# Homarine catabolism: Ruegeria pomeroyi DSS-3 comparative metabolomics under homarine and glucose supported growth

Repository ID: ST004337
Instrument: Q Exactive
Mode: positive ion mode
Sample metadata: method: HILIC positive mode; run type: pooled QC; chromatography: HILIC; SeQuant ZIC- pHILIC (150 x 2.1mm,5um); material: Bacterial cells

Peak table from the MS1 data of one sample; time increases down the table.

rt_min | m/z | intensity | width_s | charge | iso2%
23.69 | 123.1168 | 2.9e4 | 2 | - | -
23.72 | 123.1169 | 2.7e4 | 2 | - | -
23.75 | 98.0716 | 9.0e4 | 15 | - | -
23.76 | 123.1169 | 2.9e4 | 2 | - | -
23.79 | 139.0977 | 2.2e4 | 8 | - | -
23.80 | 123.1168 | 3.0e4 | 2 | - | -
23.82 | 123.1169 | 2.5e4 | 2 | - | -
23.84 | 120.0237 | 8.4e4 | 12 | - | -
23.85 | 119.0397 | 1.2e5 | 129 | - | -
23.85 | 123.1169 | 2.4e4 | 3 | - | -
23.87 | 113.0712 | 4.7e4 | 32 | - | -
23.89 | 143.0107 | 3.1e4 | 150 | - | -
23.91 | 77.0394 | 2.1e4 | 9 | - | -
23.92 | 123.1168 | 2.9e4 | 2 | - | -
23.92 | 139.0977 | 3.0e4 | 7 | - | -
23.96 | 88.0762 | 9.9e4 | 27 | - | -
23.98 | 137.0821 | 3.6e4 | 16 | - | -
23.98 | 87.0922 | 1.1e5 | 10 | - | -
24.01 | 139.0977 | 3.3e4 | 4 | - | -
24.01 | 123.1169 | 3.0e4 | 3 | - | -
24.02 | 99.0557 | 7.4e4 | 19 | - | -
24.03 | 124.0412 | 2.8e4 | 8 | - | -
24.03 | 111.0393 | 4.3e4 | 72 | - | -
24.10 | 77.0394 | 2.0e4 | 12 | - | -
24.10 | 94.0455 | 2.2e4 | 13 | - | -
24.11 | 123.1169 | 3.3e4 | 6 | - | -
24.12 | 136.9497 | 6.8e4 | 31 | - | -
24.12 | 86.0844 | 6.2e4 | 17 | - | -
24.12 | 111.0555 | 4.4e4 | 43 | - | -
24.14 | 100.0247 | 3.6e4 | 31 | - | -
24.15 | 123.1169 | 3.1e4 | 2 | - | -
24.16 | 124.0411 | 2.9e4 | 2 | - | -
24.16 | 123.1168 | 3.4e4 | 2 | - | -
24.16 | 100.0761 | 9.2e4 | 102 | - | -
24.17 | 77.0394 | 2.2e4 | 5 | - | -
24.18 | 91.0507 | 3.4e4 | 17 | - | -
24.19 | 117.0660 | 7.8e4 | 14 | - | -
24.22 | 123.1169 | 3.5e4 | 3 | - | -
24.22 | 124.0413 | 2.8e4 | 6 | - | -
24.22 | 111.0807 | 2.1e4 | 25 | - | -
24.24 | 123.1168 | 3.4e4 | 2 | - | -
24.24 | 155.9818 | 1.9e4 | 9 | - | -
24.25 | 124.0870 | 1.2e5 | 21 | - | -
24.28 | 123.0554 | 4.4e4 | 51 | - | -
24.29 | 167.0127 | 4.8e4 | 133 | - | -
24.30 | 118.0613 | 2.2e4 | 4 | - | -
24.30 | 123.1169 | 3.5e4 | 4 | - | -
24.31 | 142.0974 | 1.1e5 | 17 | - | -
24.31 | 90.0554 | 9.0e4 | 19 | - | -
24.31 | 139.0977 | 7.3e4 | 12 | - | -
24.31 | 111.0555 | 4.6e4 | 12 | - | -
24.34 | 77.0393 | 2.1e4 | 4 | - | -
24.34 | 124.0413 | 2.7e4 | 6 | - | -
24.34 | 128.1182 | 1.2e5 | 10 | - | -
24.35 | 120.0237 | 1.1e5 | 64 | - | -
24.39 | 123.1169 | 3.8e4 | 7 | - | -
24.39 | 302.8685 | 2.0e4 | 7 | - | -
24.40 | 136.9497 | 6.6e4 | 4 | - | -
24.41 | 161.0500 | 1.6e5 | 123 | - | -
24.41 | 124.0413 | 2.5e4 | 6 | - | -
24.43 | 77.0391 | 2.8e4 | 2 | - | -
24.43 | 180.1592 | 6.2e4 | 35 | - | -
24.43 | 99.0920 | 5.4e4 | 17 | - | -
24.43 | 272.1423 | 5.3e4 | 20 | 1 | -
24.43 | 277.0977 | 2.3e4 | 5 | - | -
24.43 | 236.0717 | 8.0e4 | 34 | - | -
24.44 | 181.0476 | 3.2e4 | 134 | - | -
24.44 | 252.0453 | 4.2e4 | 21 | - | -
24.44 | 112.0620 | 3.1e4 | 21 | - | -
24.45 | 241.1544 | 2.2e4 | 32 | - | -
24.45 | 198.1850 | 2.8e4 | 26 | - | -
24.45 | 124.0411 | 2.4e4 | 4 | - | -
24.46 | 130.0499 | 1.1e5 | 34 | - | -
24.46 | 259.1472 | 6.2e4 | 29 | - | -
24.46 | 140.0211 | 5.1e4 | 26 | - | -
24.46 | 62.9824 | 9.3e4 | 47 | - | -
24.46 | 60.0581 | 7.6e4 | 112 | - | -
24.46 | 123.0553 | 5.1e4 | 15 | - | -
24.46 | 274.9437 | 2.4e4 | 86 | - | -
24.47 | 119.0686 | 9.8e4 | 96 | - | -
24.47 | 141.0508 | 1.1e5 | 115 | - | -
24.47 | 226.0531 | 3.0e4 | 66 | - | -
24.47 | 91.0421 | 2.3e4 | 18 | - | -
24.48 | 111.0555 | 5.0e4 | 10 | - | -
24.48 | 229.0721 | 2.4e4 | 53 | - | -
24.48 | 175.0389 | 2.2e4 | 38 | - | -
24.48 | 185.0233 | 2.1e4 | 16 | - | -
24.48 | 159.0076 | 2.1e4 | 32 | - | -
24.48 | 159.0613 | 2.0e4 | 14 | - | -
24.49 | 124.0411 | 2.2e4 | 5 | - | -
24.50 | 139.0977 | 8.5e4 | 23 | - | -
24.50 | 131.0815 | 6.5e4 | 18 | - | -
24.50 | 123.1169 | 3.9e4 | 3 | - | -
24.50 | 125.0379 | 3.4e4 | 49 | - | -
24.50 | 99.5315 | 2.3e4 | 16 | - | -
24.50 | 111.0807 | 2.2e4 | 4 | - | -
24.51 | 179.0102 | 4.2e4 | 132 | - | -
24.52 | 95.0859 | 2.6e4 | 33 | - | -
24.52 | 186.1487 | 3.3e4 | 58 | - | -
24.52 | 180.9394 | 2.4e4 | 5 | - | -
